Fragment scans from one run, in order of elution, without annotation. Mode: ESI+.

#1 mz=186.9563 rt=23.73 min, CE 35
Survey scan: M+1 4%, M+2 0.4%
mz: [88.092,97.003,115.026,124.971,129.048,143.081,145.959,163.855,169.207]
intensity: [4,18,28,26,10,23,100,10,6]

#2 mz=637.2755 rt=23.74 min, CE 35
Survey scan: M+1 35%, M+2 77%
mz: [454.126,470.184,472.181,473.391,474.242,498.148,500.140,589.255,590.254,591.297,592.348,607.154,608.374,609.230,610.315,617.247,618.241,619.220,620.233]
intensity: [5,4,10,4,7,4,4,14,5,15,6,13,6,13,6,79,37,100,18]

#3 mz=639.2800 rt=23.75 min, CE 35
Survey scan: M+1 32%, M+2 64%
mz: [456.245,458.314,472.187,473.331,474.231,475.216,476.208,484.213,501.285,502.273,590.387,591.279,592.327,593.260,609.617,610.497,611.224,618.433,619.243,620.210,621.227]
intensity: [7,3,4,4,14,4,9,6,3,7,4,17,11,21,5,14,24,10,28,47,100]

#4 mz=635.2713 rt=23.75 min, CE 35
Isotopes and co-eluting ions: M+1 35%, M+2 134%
mz: [454.248,470.165,472.124,480.187,498.133,589.245,607.152,617.265]
intensity: [5,4,9,5,5,22,16,100]

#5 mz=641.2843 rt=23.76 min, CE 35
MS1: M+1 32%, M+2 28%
mz: [456.208,458.224,474.214,475.317,476.227,477.183,478.269,486.335,504.255,591.404,592.447,593.262,594.340,595.295,603.311,611.366,612.389,613.228,620.412,621.260,622.212,623.251]
intensity: [3,8,6,7,16,4,4,7,9,3,7,30,8,11,4,4,15,29,16,52,34,100]

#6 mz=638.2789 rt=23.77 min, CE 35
mz: [454.230,455.302,456.221,457.256,472.222,473.271,474.197,475.273,482.166,483.225,500.175,501.182,589.281,590.237,591.280,592.228,609.167,610.160,617.231,618.377,619.217,620.223]
intensity: [4,4,8,4,10,5,20,8,6,5,9,5,7,7,33,24,40,18,17,16,100,71]

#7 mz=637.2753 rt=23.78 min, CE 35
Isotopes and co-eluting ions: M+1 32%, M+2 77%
mz: [454.193,470.192,472.098,473.346,474.232,498.187,500.273,589.249,590.258,591.358,592.266,607.190,608.309,609.251,610.166,617.256,618.258,619.203,620.283]
intensity: [5,4,12,4,7,4,4,16,6,15,6,14,6,13,4,74,34,100,15]

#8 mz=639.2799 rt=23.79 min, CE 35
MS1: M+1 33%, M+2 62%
mz: [456.224,458.246,472.200,474.206,475.233,476.237,484.209,501.240,502.240,590.531,591.309,592.315,593.297,609.468,610.422,611.262,618.338,619.420,620.254,621.242]
intensity: [7,3,4,14,5,9,6,3,7,4,19,11,22,3,19,25,8,43,42,100]

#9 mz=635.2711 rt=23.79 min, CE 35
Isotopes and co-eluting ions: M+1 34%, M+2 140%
mz: [454.190,470.253,472.221,480.274,498.189,589.196,607.233,617.256]
intensity: [6,5,12,4,6,26,20,100]

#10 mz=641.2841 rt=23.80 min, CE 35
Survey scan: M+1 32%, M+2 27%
mz: [400.172,456.316,458.269,474.190,475.353,476.226,478.271,486.295,503.288,504.290,591.274,592.428,593.275,594.357,595.315,603.223,612.404,613.189,620.370,621.271,622.219,623.281]
intensity: [3,5,7,8,7,19,5,6,5,8,4,11,30,9,13,4,16,32,20,55,42,100]

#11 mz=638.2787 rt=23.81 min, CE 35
mz: [454.302,456.228,457.384,472.252,473.170,474.229,475.248,482.239,483.165,500.208,501.115,589.279,590.375,591.315,592.286,608.531,609.223,610.154,617.248,618.420,619.214,620.234]
intensity: [5,8,5,12,7,22,8,7,4,11,6,7,11,28,29,3,41,28,19,18,100,92]

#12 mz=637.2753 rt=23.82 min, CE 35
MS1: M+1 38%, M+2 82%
mz: [454.205,470.200,472.165,473.277,474.223,482.186,498.095,500.165,589.271,590.261,591.272,592.230,607.128,608.325,609.232,610.250,617.242,618.256,619.204,620.222]
intensity: [5,3,11,4,7,3,3,4,18,7,16,6,14,6,16,5,68,34,100,16]

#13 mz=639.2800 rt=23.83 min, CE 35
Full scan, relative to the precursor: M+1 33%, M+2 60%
mz: [456.285,458.251,472.144,473.283,474.254,475.231,476.212,483.502,484.323,502.147,590.714,591.324,592.369,593.301,610.389,611.193,618.249,619.309,620.216,621.244]
intensity: [5,3,4,3,14,4,8,3,6,7,7,17,12,20,17,28,5,34,38,100]

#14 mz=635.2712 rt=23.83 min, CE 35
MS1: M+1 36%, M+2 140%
mz: [454.212,470.292,472.242,480.220,498.191,589.189,599.300,607.197,617.222]
intensity: [7,5,12,5,5,29,3,20,100]

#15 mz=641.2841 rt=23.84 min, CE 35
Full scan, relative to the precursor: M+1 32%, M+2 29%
mz: [456.198,458.211,474.162,475.445,476.194,477.323,478.352,486.178,503.518,504.293,591.250,592.436,593.311,594.302,595.323,611.431,612.414,613.266,620.153,621.217,622.337,623.233]
intensity: [4,8,7,6,19,3,4,8,3,8,6,10,31,8,14,5,19,33,11,63,40,100]

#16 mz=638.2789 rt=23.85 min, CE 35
mz: [446.129,454.247,455.376,456.293,457.284,472.223,473.390,474.217,475.275,482.287,500.129,501.147,589.308,590.497,591.277,592.272,609.151,610.260,617.200,618.683,619.319,620.170]
intensity: [4,5,4,8,4,12,8,23,8,7,13,4,10,9,35,23,48,20,20,43,100,64]

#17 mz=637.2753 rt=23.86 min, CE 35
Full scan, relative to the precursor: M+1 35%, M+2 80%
mz: [454.162,456.292,470.193,472.172,473.212,474.224,482.277,498.078,500.235,589.267,590.428,591.282,592.352,607.297,608.188,609.227,610.210,617.246,618.260,619.208,620.321]
intensity: [6,4,4,13,4,8,3,4,4,19,8,16,6,14,6,17,4,75,34,100,17]

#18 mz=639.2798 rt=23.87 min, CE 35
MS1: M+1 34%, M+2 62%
mz: [456.224,458.221,472.146,473.333,474.263,475.200,476.190,484.267,501.344,502.183,590.497,591.303,592.287,593.337,609.452,610.245,611.201,618.402,619.226,620.245,621.175]
intensity: [8,4,4,4,16,4,10,6,3,8,5,19,13,22,5,14,32,9,33,50,100]

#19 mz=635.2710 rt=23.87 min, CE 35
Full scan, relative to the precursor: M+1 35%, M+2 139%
mz: [454.213,470.195,472.188,480.177,498.318,589.230,599.215,607.184,617.188]
intensity: [7,5,12,5,6,30,3,21,100]

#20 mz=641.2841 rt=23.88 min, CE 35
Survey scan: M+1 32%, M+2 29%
mz: [456.147,457.430,458.238,474.139,475.326,476.207,477.251,486.359,503.358,504.295,591.170,592.436,593.326,594.331,595.275,611.460,612.236,613.191,620.164,621.268,622.491,623.312]
intensity: [7,5,9,7,9,23,4,7,4,11,5,13,37,8,15,4,18,40,15,74,60,100]

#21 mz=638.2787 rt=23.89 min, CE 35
mz: [454.342,456.209,457.222,472.065,473.174,474.233,475.279,482.124,483.318,500.220,501.261,589.214,590.515,591.320,592.298,601.223,609.139,610.289,617.207,618.702,619.313,620.265]
intensity: [7,9,4,16,6,25,8,8,4,10,3,10,11,38,25,3,54,22,21,39,100,67]

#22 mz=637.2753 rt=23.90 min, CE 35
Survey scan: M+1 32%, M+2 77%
mz: [454.145,456.345,470.132,472.189,473.213,474.192,482.204,498.085,500.185,589.293,590.242,591.253,592.251,607.145,608.295,609.274,610.245,617.206,618.259,619.222,620.307]
intensity: [6,3,4,14,4,8,4,5,5,19,6,17,8,16,8,17,5,75,40,100,18]

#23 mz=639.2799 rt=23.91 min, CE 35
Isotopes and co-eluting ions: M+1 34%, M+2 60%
mz: [456.229,458.246,472.225,473.176,474.194,475.218,476.199,483.171,484.207,501.374,502.245,590.450,591.359,592.217,593.241,609.456,610.238,611.245,618.365,619.369,620.397,621.259]
intensity: [8,5,4,4,20,5,11,3,6,5,7,4,24,13,29,4,16,36,11,45,66,100]

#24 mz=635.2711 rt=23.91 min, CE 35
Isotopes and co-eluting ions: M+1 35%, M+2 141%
mz: [454.160,470.191,472.243,480.194,498.174,589.330,599.131,607.137,617.185]
intensity: [7,6,13,5,7,29,3,21,100]

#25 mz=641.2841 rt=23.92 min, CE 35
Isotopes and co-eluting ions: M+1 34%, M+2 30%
mz: [456.309,458.242,474.173,476.277,477.230,478.283,486.312,503.304,504.313,591.257,592.221,593.284,594.252,595.248,603.267,611.508,612.308,613.212,620.147,621.248,622.246,623.197]
intensity: [4,10,7,17,5,4,6,3,8,5,8,38,8,15,6,5,18,34,16,65,39,100]

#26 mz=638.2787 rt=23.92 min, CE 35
mz: [454.261,456.235,457.315,472.235,473.307,474.197,475.289,482.194,500.163,501.193,589.238,590.429,591.332,592.257,608.566,609.222,610.258,617.294,619.141,620.217]
intensity: [4,6,3,10,6,17,6,6,10,3,7,7,28,18,4,34,16,15,100,49]

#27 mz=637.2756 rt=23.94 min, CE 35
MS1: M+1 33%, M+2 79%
mz: [454.237,456.294,470.107,472.194,473.314,474.210,480.214,482.178,498.116,500.182,589.236,590.251,591.305,592.215,607.154,608.323,609.216,610.194,617.256,618.309,619.214,620.248]
intensity: [6,4,3,16,5,9,3,4,6,5,22,8,22,7,19,7,20,6,76,41,100,18]

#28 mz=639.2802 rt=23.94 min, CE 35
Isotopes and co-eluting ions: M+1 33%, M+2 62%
mz: [456.298,458.221,472.189,474.335,475.285,476.223,484.302,502.242,590.356,591.288,592.320,593.293,610.239,611.196,618.443,619.258,620.204,621.241]
intensity: [8,4,4,14,4,10,5,9,4,22,12,24,14,33,9,33,48,100]

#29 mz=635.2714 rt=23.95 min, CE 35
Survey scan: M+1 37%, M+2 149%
mz: [454.193,470.150,472.160,480.202,498.124,589.200,599.240,607.254,617.237]
intensity: [7,6,14,6,8,29,3,21,100]

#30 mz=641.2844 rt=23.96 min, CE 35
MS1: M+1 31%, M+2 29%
mz: [456.220,458.157,474.307,475.169,476.194,478.309,486.274,503.368,504.181,591.521,592.554,593.304,594.323,595.358,603.304,611.400,612.344,613.282,620.383,621.265,622.207,623.241]
intensity: [6,10,7,6,24,6,9,4,8,4,11,38,10,16,5,7,20,34,23,62,42,100]

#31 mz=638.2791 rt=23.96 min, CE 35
mz: [454.188,456.256,472.174,473.217,474.190,475.167,482.182,500.148,501.310,589.244,590.695,591.379,592.272,602.286,608.569,609.225,610.227,617.227,618.481,619.234,620.249]
intensity: [5,8,12,6,21,6,7,12,5,10,16,28,17,3,4,40,19,16,18,100,59]

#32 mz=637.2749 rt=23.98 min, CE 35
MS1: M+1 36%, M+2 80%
mz: [454.232,456.185,470.152,472.276,473.203,474.197,480.304,482.207,498.242,500.199,589.258,590.414,591.266,592.269,607.207,608.393,609.200,610.287,617.221,618.427,619.282,620.299]
intensity: [7,4,4,15,4,9,3,4,5,6,23,11,17,10,19,8,21,5,87,55,100,19]

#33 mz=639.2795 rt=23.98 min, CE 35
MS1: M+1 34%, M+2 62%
mz: [456.240,458.246,472.190,473.342,474.237,475.301,476.218,484.287,502.234,590.514,591.318,592.327,593.266,609.640,610.500,611.225,618.406,619.247,620.212,621.259]
intensity: [7,4,4,3,16,4,9,7,7,5,19,13,24,5,17,27,10,31,46,100]

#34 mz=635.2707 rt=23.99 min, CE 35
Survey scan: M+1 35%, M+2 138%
mz: [454.148,470.106,472.283,480.249,498.172,589.241,599.225,607.286,617.215]
intensity: [7,6,12,6,7,30,4,21,100]

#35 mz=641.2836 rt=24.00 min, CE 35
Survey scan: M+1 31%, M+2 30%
mz: [448.314,456.123,458.206,474.247,475.251,476.174,477.254,478.299,486.209,504.227,591.209,592.690,593.364,594.323,595.392,603.195,612.253,613.160,620.217,621.294,622.317,623.237]
intensity: [4,6,9,8,7,20,4,5,9,10,5,18,25,9,15,5,20,35,16,62,47,100]

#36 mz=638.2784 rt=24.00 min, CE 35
mz: [454.208,455.194,456.273,472.153,473.280,474.226,475.296,482.138,483.253,500.177,501.176,589.186,590.463,591.363,592.362,602.377,609.147,610.148,617.216,618.351,619.249,620.210]
intensity: [5,4,8,13,10,20,11,8,5,10,5,9,11,36,30,4,45,31,18,24,96,100]

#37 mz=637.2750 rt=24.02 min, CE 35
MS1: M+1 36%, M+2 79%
mz: [454.318,456.189,470.058,472.254,473.142,474.206,482.214,498.176,500.150,589.218,590.414,591.352,592.353,607.210,608.384,609.202,610.285,617.211,618.217,619.232,620.223]
intensity: [6,5,4,14,4,9,3,4,5,18,8,19,6,17,10,18,7,86,42,100,19]

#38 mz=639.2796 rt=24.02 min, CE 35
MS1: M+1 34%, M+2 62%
mz: [456.243,472.170,473.349,474.193,475.403,476.334,484.228,501.272,502.183,590.285,591.297,592.251,593.216,610.256,611.223,618.309,619.269,620.248,621.217]
intensity: [7,5,5,13,7,8,6,3,7,3,20,10,23,14,30,6,32,37,100]

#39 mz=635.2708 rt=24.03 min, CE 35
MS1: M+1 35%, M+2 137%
mz: [454.218,470.236,472.246,480.312,498.200,589.243,607.194,617.213]
intensity: [5,4,10,4,5,24,20,100]

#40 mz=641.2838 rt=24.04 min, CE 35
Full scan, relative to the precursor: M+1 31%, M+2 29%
mz: [456.104,458.274,474.214,475.120,476.194,478.229,486.205,504.232,591.511,592.349,593.289,594.383,595.273,603.239,611.962,613.169,620.362,621.231,622.234,623.257]
intensity: [5,7,6,4,17,5,6,8,4,8,27,9,12,4,16,33,19,51,36,100]

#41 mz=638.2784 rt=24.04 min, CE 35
mz: [454.123,455.170,456.261,457.246,471.987,473.282,474.197,475.236,482.084,483.228,500.156,501.219,589.255,590.456,591.242,592.257,609.173,610.221,617.197,618.425,619.230,620.214]
intensity: [5,4,7,4,11,6,17,8,5,3,10,4,10,8,25,22,37,19,17,16,100,78]

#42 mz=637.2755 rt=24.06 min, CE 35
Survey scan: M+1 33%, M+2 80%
mz: [454.145,456.365,472.099,473.315,474.200,482.212,498.178,500.256,589.210,590.426,591.283,592.237,607.229,608.601,609.288,610.307,617.219,618.255,619.209,620.189]
intensity: [5,3,12,4,5,4,3,4,16,8,13,6,14,9,11,4,100,43,96,18]

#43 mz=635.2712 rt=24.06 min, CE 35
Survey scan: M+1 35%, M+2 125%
mz: [454.194,472.251,589.250,607.164,617.220]
intensity: [4,7,17,14,100]

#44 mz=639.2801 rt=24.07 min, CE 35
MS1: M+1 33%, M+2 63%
mz: [456.250,458.249,472.160,473.450,474.191,475.230,476.303,484.293,502.137,591.346,592.237,593.218,610.320,611.234,618.331,619.206,620.457,621.269]
intensity: [5,3,3,3,11,3,8,4,5,15,8,20,11,22,6,27,50,100]

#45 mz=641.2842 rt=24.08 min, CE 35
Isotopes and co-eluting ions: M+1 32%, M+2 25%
mz: [456.260,458.209,474.024,476.196,478.185,486.176,504.322,592.199,593.269,594.253,595.208,603.194,612.211,613.199,620.358,621.232,622.431,623.364]
intensity: [5,6,5,14,3,6,6,5,26,7,13,3,13,29,19,52,54,100]

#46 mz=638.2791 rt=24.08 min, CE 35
mz: [456.248,472.123,473.360,474.163,475.112,482.206,483.174,500.209,589.333,590.226,591.240,592.235,609.172,610.237,617.165,618.399,619.251,620.278]
intensity: [6,7,6,10,7,4,3,7,4,7,19,24,28,22,10,17,66,100]

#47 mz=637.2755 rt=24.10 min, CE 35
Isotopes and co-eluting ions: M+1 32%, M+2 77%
mz: [454.318,456.302,472.096,474.248,589.280,590.257,591.334,592.423,607.161,608.335,609.257,610.246,617.252,618.421,619.236,620.244]
intensity: [3,3,10,6,12,6,12,3,12,5,12,4,100,52,74,18]

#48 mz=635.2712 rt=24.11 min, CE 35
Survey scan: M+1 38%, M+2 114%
mz: [472.152,589.176,607.151,617.250]
intensity: [5,14,9,100]

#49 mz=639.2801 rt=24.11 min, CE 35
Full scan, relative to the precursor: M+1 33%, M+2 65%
mz: [456.269,474.220,476.242,502.282,591.286,592.447,593.368,610.374,611.206,618.670,619.336,620.219,621.266]
intensity: [4,7,5,4,11,7,12,7,18,7,19,23,100]

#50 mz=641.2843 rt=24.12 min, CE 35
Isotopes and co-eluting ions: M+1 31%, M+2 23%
mz: [458.253,476.191,486.225,504.057,593.298,595.372,612.414,613.184,620.392,621.311,623.151]
intensity: [4,8,4,3,14,7,4,14,5,30,100]

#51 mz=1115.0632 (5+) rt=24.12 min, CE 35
mz: [1081.336,1095.160,1278.761,1279.652,1303.220,1320.415,1323.872,1324.707,1327.286,1327.975,1330.960,1332.041,1336.594,1347.691,1348.624,1352.042,1352.753,1356.656,1364.505,1365.430,1368.289,1368.928]
intensity: [80,30,30,25,30,29,29,28,33,29,37,42,33,39,35,77,100,65,49,42,28,65]

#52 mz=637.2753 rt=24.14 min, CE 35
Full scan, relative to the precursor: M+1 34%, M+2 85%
mz: [454.255,472.238,474.241,589.238,590.508,591.381,592.384,607.246,608.321,609.187,610.314,617.236,618.396,619.270,620.236]
intensity: [4,7,5,12,7,12,3,12,4,13,4,100,49,71,14]

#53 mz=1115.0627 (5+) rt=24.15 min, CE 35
mz: [1081.354,1095.046,1097.094,1279.468,1308.122,1323.628,1327.883,1330.193,1331.133,1332.084,1335.480,1336.647,1348.398,1352.293,1352.990,1356.745,1357.718,1364.172,1364.778,1365.422,1368.643,1371.625]
intensity: [47,29,33,32,24,19,45,20,41,26,20,21,42,100,95,76,19,25,21,39,82,21]

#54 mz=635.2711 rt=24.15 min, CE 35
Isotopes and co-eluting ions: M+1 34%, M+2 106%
mz: [472.215,480.072,589.321,607.102,617.244]
intensity: [5,3,12,13,100]

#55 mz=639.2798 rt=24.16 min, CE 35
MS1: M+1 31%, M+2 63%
mz: [456.277,474.222,476.231,484.350,501.991,591.235,592.457,593.310,603.324,610.206,611.224,618.461,619.279,620.685,621.315]
intensity: [6,12,8,3,5,15,5,16,3,5,23,5,30,35,100]

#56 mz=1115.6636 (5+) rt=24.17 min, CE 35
mz: [1081.277,1082.150,1086.058,1097.278,1279.091,1321.328,1324.077,1325.092,1328.007,1331.311,1332.234,1336.593,1347.944,1348.908,1352.698,1353.490,1356.682,1357.443,1364.456,1365.393,1368.617,1369.301]
intensity: [36,30,15,21,16,16,15,18,28,33,17,20,16,20,100,63,26,31,23,37,28,35]

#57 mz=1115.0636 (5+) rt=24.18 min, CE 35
mz: [1081.507,1279.385,1324.817,1327.823,1328.770,1331.623,1332.587,1336.052,1348.773,1352.041,1352.780,1353.541,1354.284,1355.417,1356.759,1357.829,1361.444,1365.030,1366.059,1368.934,1369.694,1372.411]
intensity: [59,22,30,43,26,31,34,28,29,36,100,62,35,22,45,24,20,35,32,29,28,20]

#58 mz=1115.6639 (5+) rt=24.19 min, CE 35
mz: [1081.222,1082.055,1089.603,1095.587,1097.633,1279.200,1279.856,1324.997,1327.453,1328.308,1330.833,1331.756,1332.597,1348.171,1348.973,1352.972,1356.518,1357.330,1361.978,1364.791,1365.721,1369.093]
intensity: [31,20,11,18,14,15,12,14,14,17,19,17,13,19,12,100,14,25,12,30,25,53]

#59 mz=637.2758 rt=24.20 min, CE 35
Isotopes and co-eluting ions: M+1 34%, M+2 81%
mz: [456.169,472.247,474.202,482.243,500.253,589.185,590.716,591.422,601.133,609.139,617.246,619.172]
intensity: [4,5,7,3,4,5,4,17,3,24,12,100]

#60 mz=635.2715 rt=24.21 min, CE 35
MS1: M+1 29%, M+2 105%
mz: [454.239,472.194,480.179,589.248,607.229,617.183]
intensity: [4,8,4,17,28,100]

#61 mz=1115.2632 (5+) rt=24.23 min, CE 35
mz: [1081.118,1082.036,1096.892,1278.896,1328.018,1328.983,1330.907,1332.021,1337.329,1348.180,1349.075,1352.489,1353.569,1354.787,1356.903,1358.207,1364.686,1365.485,1366.380,1368.568,1369.410,1370.408]
intensity: [25,42,23,19,44,20,35,24,21,21,29,99,100,24,23,20,29,32,37,29,46,20]

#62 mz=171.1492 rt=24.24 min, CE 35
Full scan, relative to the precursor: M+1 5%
mz: [89.105,130.066,153.099]
intensity: [100,5,5]

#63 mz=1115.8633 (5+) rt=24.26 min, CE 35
mz: [1081.663,1089.919,1091.338,1097.151,1279.226,1314.073,1320.926,1328.148,1331.163,1332.157,1332.936,1336.433,1348.706,1352.356,1353.181,1354.045,1356.883,1360.942,1361.753,1365.298,1368.785,1369.546]
intensity: [37,15,14,16,26,20,19,32,15,19,14,22,19,13,100,33,21,17,20,60,27,32]

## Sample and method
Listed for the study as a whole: Physcomitrium patens, blank sample
Mass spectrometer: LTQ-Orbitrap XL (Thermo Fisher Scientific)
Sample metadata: treatment: 18O treatment; strain: Gransden; organism: Physcomitrium patens; tissue: gametophore
Data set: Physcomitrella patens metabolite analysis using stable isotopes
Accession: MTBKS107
